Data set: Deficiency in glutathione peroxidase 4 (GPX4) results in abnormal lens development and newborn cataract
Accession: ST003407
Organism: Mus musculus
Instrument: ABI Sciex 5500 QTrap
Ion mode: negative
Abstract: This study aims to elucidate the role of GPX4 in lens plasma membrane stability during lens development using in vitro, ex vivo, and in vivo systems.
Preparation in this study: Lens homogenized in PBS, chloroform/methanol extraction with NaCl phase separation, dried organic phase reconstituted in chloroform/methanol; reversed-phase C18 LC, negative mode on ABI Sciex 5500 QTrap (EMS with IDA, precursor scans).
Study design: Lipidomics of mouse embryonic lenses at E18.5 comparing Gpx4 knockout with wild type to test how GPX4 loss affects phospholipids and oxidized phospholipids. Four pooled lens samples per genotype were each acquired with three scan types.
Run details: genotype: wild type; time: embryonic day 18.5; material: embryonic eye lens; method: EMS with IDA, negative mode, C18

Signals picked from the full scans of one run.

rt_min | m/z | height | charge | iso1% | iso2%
2.21 | 214.3 | 1.4e7 | - | - | -
2.41 | 201.9 | 1.4e7 | - | - | -
2.44 | 204.0 | 8.5e6 | - | - | -
4.20 | 473.3 | 2.7e7 | - | - | -
4.77 | 473.3 | 3.2e7 | - | - | -
4.81 | 255.4 | 8.5e6 | - | - | -
4.81 | 215.2 | 8.0e6 | - | - | -
5.05 | 281.4 | 2.2e7 | - | - | -
5.10 | 255.4 | 1.6e7 | - | - | -
5.16 | 299.3 | 4.8e7 | - | - | -
6.37 | 283.4 | 1.2e7 | - | - | -
6.69 | 312.4 | 2.8e7 | - | - | -
7.69 | 233.1 | 6.0e6 | - | - | -
7.89 | 281.2 | 1.9e7 | - | - | -
8.91 | 359.2 | 1.6e7 | - | - | -
9.45 | 312.5 | 1.1e7 | - | - | -
9.45 | 283.4 | 7.5e6 | - | - | -
9.89 | 312.4 | 1.7e7 | - | - | -
10.00 | 217.2 | 8.0e6 | - | - | -
10.42 | 249.2 | 5.5e6 | - | - | -
10.43 | 883.4 | 1.4e7 | - | - | -
11.44 | 885.5 | 4.5e7 | 1 | 24 | -
11.53 | 886.6 | 1.2e7 | - | - | -
11.82 | 691.4 | 1.4e7 | - | - | -
11.85 | 690.5 | 1.5e7 | - | - | -
11.94 | 742.5 | 7.0e6 | - | - | -
11.99 | 716.5 | 2.9e7 | 1 | 24 | -
12.04 | 283.2 | 8.0e6 | - | - | -
12.05 | 239.2 | 1.2e7 | - | - | -
12.09 | 590.3 | 1.6e7 | - | - | -
12.12 | 798.6 | 7.5e6 | - | - | -
12.12 | 742.6 | 7.0e6 | - | - | -
12.13 | 748.6 | 2.8e7 | - | - | -
12.15 | 749.6 | 2.4e7 | - | - | -
12.15 | 227.2 | 2.2e7 | - | - | -
12.16 | 816.6 | 2.0e7 | - | - | -
12.16 | 722.6 | 1.7e7 | - | - | -
12.18 | 253.3 | 1.9e7 | - | - | -
12.18 | 255.3 | 1.9e7 | - | - | -
12.18 | 323.0 | 6.5e6 | - | - | -
